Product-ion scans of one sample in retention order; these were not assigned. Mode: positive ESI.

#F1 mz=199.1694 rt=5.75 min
m/z 53.003; h 113
m/z 55.055; h 202
m/z 57.070; h 27
m/z 69.070; h 999
m/z 83.086; h 33
m/z 111.117; h 287

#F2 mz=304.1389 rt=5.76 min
m/z 53.039; h 77
m/z 55.018; h 120
m/z 57.034; h 121
m/z 79.054; h 133
m/z 85.029; h 999
m/z 91.054; h 135
m/z 95.049; h 78
m/z 97.065; h 210
m/z 125.060; h 302
m/z 227.092; h 230

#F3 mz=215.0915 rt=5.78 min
m/z 53.039; h 84
m/z 65.039; h 109
m/z 67.054; h 999
m/z 71.049; h 98
m/z 79.054; h 103
m/z 81.034; h 166
m/z 85.028; h 131
m/z 95.049; h 304
m/z 123.044; h 381
m/z 151.075; h 129

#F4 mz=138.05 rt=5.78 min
m/z 51.023; h 29
m/z 78.034; h 111
m/z 96.044; h 999
m/z 124.039; h 242

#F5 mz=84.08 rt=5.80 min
m/z 53.003; h 999
m/z 53.998; h 38
m/z 56.050; h 841
m/z 59.049; h 24
m/z 84.081; h 627

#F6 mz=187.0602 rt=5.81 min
m/z 53.039; h 124
m/z 55.018; h 173
m/z 67.054; h 598
m/z 71.049; h 145
m/z 79.054; h 96
m/z 81.034; h 999
m/z 85.028; h 345
m/z 95.049; h 369
m/z 123.044; h 497
m/z 141.055; h 297

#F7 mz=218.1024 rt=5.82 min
m/z 55.018; h 130
m/z 55.055; h 149
m/z 57.034; h 134
m/z 73.028; h 98
m/z 85.028; h 999
m/z 99.044; h 413
m/z 101.042; h 278
m/z 155.070; h 145
m/z 177.040; h 95
m/z 201.076; h 150

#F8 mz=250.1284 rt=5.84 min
m/z 57.034; h 164
m/z 67.054; h 517
m/z 71.049; h 126
m/z 79.054; h 69
m/z 85.028; h 999
m/z 95.049; h 162
m/z 123.044; h 203
m/z 131.070; h 57
m/z 151.076; h 76
m/z 169.050; h 120

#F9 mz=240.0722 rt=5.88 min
m/z 67.054; h 169
m/z 79.054; h 108
m/z 80.946; h 92
m/z 81.070; h 184
m/z 91.054; h 84
m/z 93.070; h 114
m/z 101.042; h 999
m/z 127.058; h 96
m/z 177.040; h 391
m/z 205.035; h 127

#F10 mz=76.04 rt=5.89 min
m/z 58.065; h 999
m/z 59.073; h 555
m/z 76.039; h 206

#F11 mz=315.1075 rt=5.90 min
m/z 53.039; h 345
m/z 55.018; h 999
m/z 57.034; h 337
m/z 81.033; h 569
m/z 85.028; h 819
m/z 91.054; h 397
m/z 109.028; h 442
m/z 125.060; h 287
m/z 127.039; h 736
m/z 153.055; h 680

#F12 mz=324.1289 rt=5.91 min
m/z 57.034; h 101
m/z 85.028; h 999
m/z 103.039; h 335

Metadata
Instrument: Q Exactive
Material: metabolite standard mixture 2 (amino acids, organic acids, sugars, lactones, carnitine, choline)
Method: MS/MS fragmentation, positive mode
Run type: standard
Data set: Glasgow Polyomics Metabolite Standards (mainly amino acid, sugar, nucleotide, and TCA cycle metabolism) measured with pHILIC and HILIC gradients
